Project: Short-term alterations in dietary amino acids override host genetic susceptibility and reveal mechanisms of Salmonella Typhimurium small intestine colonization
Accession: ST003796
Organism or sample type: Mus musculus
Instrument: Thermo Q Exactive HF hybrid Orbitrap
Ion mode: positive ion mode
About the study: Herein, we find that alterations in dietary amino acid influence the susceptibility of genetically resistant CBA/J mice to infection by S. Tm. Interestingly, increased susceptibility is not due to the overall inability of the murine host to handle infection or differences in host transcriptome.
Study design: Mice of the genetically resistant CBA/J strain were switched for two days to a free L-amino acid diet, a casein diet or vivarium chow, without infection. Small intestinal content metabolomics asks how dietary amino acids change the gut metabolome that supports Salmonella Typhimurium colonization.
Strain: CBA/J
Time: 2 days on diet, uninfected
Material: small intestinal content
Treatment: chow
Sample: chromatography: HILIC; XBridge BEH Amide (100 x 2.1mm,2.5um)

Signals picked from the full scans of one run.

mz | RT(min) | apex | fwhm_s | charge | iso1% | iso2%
1036.5949 | 3.66 | 4.0e5 | 10 | - | - | -
537.3273 | 3.67 | 1.6e6 | 18 | - | - | -
128.0620 | 3.67 | 8.8e5 | 14 | - | - | -
225.1637 | 3.67 | 4.4e5 | 7 | - | - | -
533.3561 | 3.67 | 2.2e6 | 17 | 1 | 33 | -
464.2630 | 3.67 | 8.6e5 | 16 | - | - | -
208.0638 | 3.67 | 7.5e5 | 16 | - | - | -
116.5107 | 3.67 | 5.9e5 | 18 | - | - | -
516.2756 | 3.67 | 5.5e5 | 2 | - | - | -
171.1168 | 3.68 | 7.6e5 | 10 | - | - | -
129.0740 | 3.68 | 3.7e5 | 19 | - | - | -
337.2523 | 3.68 | 1.3e6 | 18 | - | - | -
515.3157 | 3.68 | 1.0e6 | 18 | - | - | -
319.2419 | 3.68 | 8.7e5 | 3 | - | - | -
209.1324 | 3.69 | 2.4e6 | 17 | - | - | -
183.1168 | 3.69 | 1.1e6 | 17 | 1 | 21 | -
141.0698 | 3.69 | 7.8e5 | 15 | - | - | -
211.1480 | 3.69 | 5.9e5 | 15 | - | - | -
213.1637 | 3.69 | 5.1e5 | 18 | - | - | -
126.0219 | 3.70 | 1.5e6 | 11 | - | - | -
227.1429 | 3.70 | 1.4e6 | 14 | - | - | -
185.1325 | 3.70 | 8.9e5 | 13 | - | - | -
227.1792 | 3.70 | 4.1e5 | 4 | - | - | -
91.0545 | 3.70 | 9.3e5 | 14 | - | - | -
464.2736 | 3.70 | 8.5e5 | 12 | - | - | -
119.0854 | 3.70 | 7.5e5 | 16 | - | - | -
115.0541 | 3.70 | 4.7e5 | 16 | - | - | -
1040.1031 | 3.71 | 3.3e6 | 16 | 1 | 82 | -
114.6189 | 3.71 | 1.9e6 | 18 | - | - | -
133.5798 | 3.71 | 1.4e6 | 21 | - | - | -
559.3404 | 3.71 | 1.1e6 | 19 | - | - | -
199.1481 | 3.71 | 1.1e6 | 13 | - | - | -
129.0697 | 3.71 | 8.1e5 | 6 | - | - | -
131.0855 | 3.71 | 5.7e5 | 9 | - | - | -
181.1011 | 3.71 | 5.0e5 | 11 | - | - | -
133.1011 | 3.71 | 4.4e5 | 15 | - | - | -
117.0697 | 3.71 | 3.9e5 | 11 | - | - | -
118.0649 | 3.71 | 3.9e5 | 7 | - | - | -
1041.6058 | 3.71 | 1.8e6 | 14 | 1 | 25 | -
142.0777 | 3.72 | 7.8e5 | 16 | - | - | -
133.5815 | 3.72 | 8.3e5 | 18 | - | - | -
159.1168 | 3.72 | 7.9e5 | 15 | - | - | -
507.1128 | 3.72 | 5.4e5 | 4 | - | - | -
533.5502 | 3.72 | 5.3e5 | 18 | - | - | -
197.1325 | 3.72 | 4.3e5 | 17 | - | - | -
530.2188 | 3.73 | 1.9e6 | 19 | - | - | -
536.4591 | 3.73 | 1.8e6 | 20 | - | - | -
1032.0911 | 3.73 | 1.6e6 | 16 | 1 | 43 | -
531.2133 | 3.73 | 5.4e5 | 18 | - | - | -
498.3088 | 3.73 | 3.8e5 | 2 | - | - | -
133.3307 | 3.74 | 2.7e6 | 5 | - | - | -
112.0867 | 3.74 | 6.4e5 | 8 | - | - | -
171.1168 | 3.74 | 6.9e5 | 6 | - | - | -
165.0699 | 3.75 | 4.0e5 | 3 | - | - | -
105.0698 | 3.75 | 8.6e5 | 13 | - | - | -
1049.1179 | 3.76 | 2.5e6 | 16 | - | - | -
516.3196 | 3.76 | 5.5e5 | 6 | - | - | -
70.0651 | 3.76 | 5.1e5 | 12 | - | - | -
533.2440 | 3.76 | 3.8e5 | 4 | - | - | -
533.2697 | 3.77 | 6.6e5 | 3 | - | - | -
467.2500 | 3.77 | 4.8e5 | 3 | 1 | 37 | -
533.2805 | 3.79 | 6.7e5 | 4 | 1 | 35 | -
516.2812 | 3.80 | 4.2e5 | 4 | - | - | -
130.0975 | 3.82 | 2.6e6 | 4 | - | - | -
74.0964 | 3.82 | 1.1e6 | 3 | - | - | -
196.0969 | 3.83 | 6.3e5 | 5 | - | - | -
414.1968 | 3.83 | 4.3e5 | 7 | - | - | -
316.2229 | 3.84 | 5.4e5 | 9 | - | - | -
538.2801 | 3.86 | 1.2e6 | 38 | - | - | -
427.2914 | 3.86 | 1.1e6 | 8 | - | - | -
74.0964 | 3.86 | 2.1e6 | 3 | - | - | -
114.0661 | 3.87 | 1.4e6 | 5 | - | - | -
364.2228 | 3.87 | 8.1e5 | 6 | - | - | -
229.1183 | 3.87 | 6.2e5 | 7 | - | - | -
447.0919 | 3.88 | 7.4e5 | 7 | 1 | 26 | -
228.0688 | 3.88 | 6.6e5 | 7 | - | - | -
230.1023 | 3.88 | 5.0e5 | 6 | - | - | -
307.0922 | 3.88 | 4.4e5 | 7 | - | - | -
298.1144 | 3.88 | 2.3e6 | 7 | 1 | 14 | -
514.2831 | 3.88 | 5.3e5 | 13 | 1 | 35 | -
265.1546 | 3.89 | 1.1e6 | 6 | - | - | -
148.1332 | 3.89 | 2.3e6 | 2 | - | - | -
74.0964 | 3.89 | 2.2e6 | 2 | - | - | -
166.0723 | 3.89 | 7.3e5 | 6 | - | - | -
336.1374 | 3.90 | 1.7e6 | 7 | 1 | 19 | 6
656.1818 | 3.90 | 4.7e5 | 8 | 1 | 37 | -
573.3244 | 3.90 | 4.3e5 | 8 | - | - | -
387.1912 | 3.90 | 3.7e5 | 5 | - | - | -
539.2838 | 3.90 | 3.8e5 | 16 | - | - | -
74.0964 | 3.91 | 2.3e6 | 2 | - | - | -
116.0705 | 3.91 | 3.7e5 | 7 | - | - | -
231.1703 | 3.93 | 3.1e6 | 7 | - | - | -
502.3233 | 3.93 | 5.7e5 | 6 | 1 | 28 | -
261.0902 | 3.93 | 5.2e5 | 6 | - | - | -
561.3565 | 3.94 | 1.2e6 | 9 | 1 | 30 | -
577.3341 | 3.94 | 4.8e5 | 6 | 1 | 21 | -
601.3554 | 3.95 | 7.7e5 | 4 | 1 | 33 | -
76.0758 | 3.95 | 6.0e5 | 1 | - | - | -
619.4098 | 3.95 | 4.1e5 | 2 | - | - | -
232.1736 | 3.95 | 3.9e5 | 6 | - | - | -
92.0372 | 3.95 | 7.5e5 | 2 | 1 | 8 | -
575.3554 | 3.97 | 1.0e6 | 7 | - | - | -
574.3519 | 3.98 | 3.3e6 | 7 | - | - | -
76.0758 | 3.99 | 2.6e6 | 2 | - | - | -
546.3093 | 3.99 | 4.5e5 | 11 | - | - | -
544.2935 | 4.01 | 7.0e5 | 12 | - | - | -
213.1016 | 4.01 | 6.2e5 | 6 | - | - | -
76.0758 | 4.02 | 3.1e6 | 3 | 1 | 3 | -
102.1278 | 4.02 | 4.3e5 | 13 | - | - | -
92.0372 | 4.03 | 9.1e5 | 36 | - | - | -
293.1130 | 4.03 | 5.3e5 | 6 | 1 | 16 | -
196.0969 | 4.05 | 5.0e5 | 4 | - | - | -
450.1393 | 4.05 | 5.0e5 | 8 | 1 | 24 | -
74.0964 | 4.07 | 2.0e6 | 1 | - | - | -
102.1278 | 4.07 | 4.3e5 | 2 | - | - | -
797.4677 | 4.08 | 2.4e6 | 9 | 1 | 46 | 14
721.5063 | 4.08 | 5.0e5 | 14 | - | - | -
196.0969 | 4.08 | 5.0e5 | 4 | 1 | 12 | -
502.2831 | 4.09 | 4.3e5 | 12 | - | - | -
519.3098 | 4.09 | 2.3e6 | 12 | 1 | 27 | -
513.2995 | 4.09 | 4.3e5 | 14 | - | - | -
565.1550 | 4.10 | 1.9e6 | 9 | 1 | 27 | 6
231.1703 | 4.11 | 2.7e6 | 1 | - | - | -
372.1763 | 4.12 | 6.8e5 | 6 | - | - | -
102.1278 | 4.12 | 4.8e5 | 98 | - | - | -
289.2232 | 4.13 | 4.4e5 | 13 | - | - | -
496.2726 | 4.14 | 6.9e5 | 16 | - | - | -
160.1081 | 4.14 | 4.5e5 | 6 | - | - | -
601.3552 | 4.15 | 3.8e5 | 8 | - | - | -
286.1396 | 4.15 | 1.2e6 | 12 | - | - | -
362.1919 | 4.15 | 6.8e5 | 6 | - | - | -
478.2621 | 4.15 | 4.1e5 | 17 | - | - | -
260.0917 | 4.17 | 4.0e5 | 7 | - | - | -
514.2833 | 4.17 | 8.3e5 | 11 | - | - | -
304.1754 | 4.18 | 2.4e6 | 5 | 1 | 15 | -
114.0661 | 4.18 | 1.4e6 | 4 | - | - | -
383.1922 | 4.18 | 6.1e5 | 9 | - | - | -
416.3156 | 4.18 | 4.5e5 | 10 | 1 | 27 | -
434.3264 | 4.19 | 2.5e6 | 11 | 1 | 28 | 4
578.2795 | 4.19 | 1.1e6 | 12 | - | - | -
468.2534 | 4.19 | 4.9e5 | 6 | 1 | 15 | -
316.2230 | 4.19 | 3.9e5 | 7 | - | - | -
467.2500 | 4.21 | 2.1e6 | 6 | - | - | -
489.2318 | 4.21 | 4.2e5 | 7 | 1 | 26 | -
413.2756 | 4.21 | 4.0e5 | 8 | 1 | 23 | -
270.1924 | 4.22 | 2.3e6 | 8 | 1 | 14 | -
114.0661 | 4.22 | 1.5e6 | 14 | 1 | 4 | -
213.1234 | 4.22 | 4.9e5 | 9 | - | - | -
263.1424 | 4.22 | 4.6e5 | 7 | - | - | -
549.3203 | 4.22 | 1.5e6 | 15 | 1 | 28 | 6
112.0504 | 4.22 | 1.5e6 | 9 | - | - | -
194.0813 | 4.22 | 4.0e5 | 8 | 1 | 12 | -
359.1348 | 4.23 | 8.0e5 | 7 | 1 | 24 | -
127.0726 | 4.24 | 4.5e5 | 9 | - | - | -
228.0978 | 4.24 | 4.8e5 | 13 | - | - | -
132.1132 | 4.24 | 3.9e5 | 7 | - | - | -
74.0964 | 4.25 | 3.2e6 | 11 | - | - | -
154.0724 | 4.25 | 7.4e5 | 11 | - | - | -
230.1024 | 4.25 | 1.5e6 | 7 | - | - | -
656.1817 | 4.26 | 5.4e5 | 12 | 1 | 33 | -
141.0340 | 4.27 | 2.7e6 | 2 | - | - | -
529.3200 | 4.27 | 8.7e5 | 11 | 1 | 17 | -
533.2721 | 4.27 | 7.3e5 | 8 | 1 | 32 | -
266.1579 | 4.27 | 5.7e5 | 6 | - | - | -
475.0870 | 4.27 | 5.7e5 | 7 | - | - | -
626.1712 | 4.27 | 4.6e5 | 11 | 1 | 36 | -
528.3166 | 4.29 | 2.9e6 | 12 | - | - | -
328.2229 | 4.29 | 1.1e6 | 12 | - | - | -
254.1386 | 4.29 | 1.1e6 | 7 | 1 | 14 | -
90.0917 | 4.29 | 5.5e5 | 7 | - | - | -
295.1652 | 4.29 | 1.4e6 | 7 | - | - | -
74.0964 | 4.31 | 3.0e6 | 3 | - | - | -
271.0599 | 4.31 | 3.8e5 | 8 | 1 | 21 | -
447.0920 | 4.32 | 1.2e6 | 7 | 1 | 22 | -
511.2915 | 4.32 | 8.8e5 | 10 | - | - | -
208.0638 | 4.32 | 4.5e5 | 5 | - | - | -
273.0760 | 4.33 | 2.4e6 | 7 | - | - | -
137.0459 | 4.33 | 6.1e5 | 7 | - | - | -
295.0580 | 4.34 | 1.2e6 | 6 | 1 | 12 | -
183.1129 | 4.34 | 4.4e5 | 7 | 1 | 10 | -
127.1229 | 4.36 | 9.3e5 | 8 | 1 | 8 | -
84.0812 | 4.36 | 5.4e5 | 7 | - | - | -
319.1763 | 4.36 | 4.2e5 | 6 | 1 | 19 | -
332.1242 | 4.37 | 8.8e5 | 4 | 1 | 12 | -
219.1815 | 4.39 | 4.9e5 | 5 | - | - | -
132.1019 | 4.40 | 5.9e5 | 4 | - | - | -
120.1019 | 4.40 | 7.2e5 | 10 | - | - | -
170.0812 | 4.41 | 4.2e5 | 14 | 1 | 10 | -
229.1547 | 4.42 | 2.7e6 | 3 | - | - | -
152.0567 | 4.43 | 3.1e6 | 2 | - | - | -
173.1398 | 4.43 | 1.3e6 | 3 | - | - | -
192.0880 | 4.43 | 1.7e6 | 3 | - | - | -
138.0550 | 4.43 | 1.2e6 | 1 | - | - | -
120.1019 | 4.43 | 1.0e6 | 2 | - | - | -
332.1814 | 4.44 | 1.0e6 | 13 | 1 | 14 | -
173.1398 | 4.44 | 1.6e6 | 5 | 1 | 9 | -
614.3657 | 4.44 | 5.0e5 | 8 | 1 | 39 | -
256.0637 | 4.45 | 6.4e5 | 5 | - | - | -
332.2178 | 4.47 | 4.3e5 | 6 | 1 | 18 | -
234.0873 | 4.48 | 3.7e5 | 6 | - | - | -
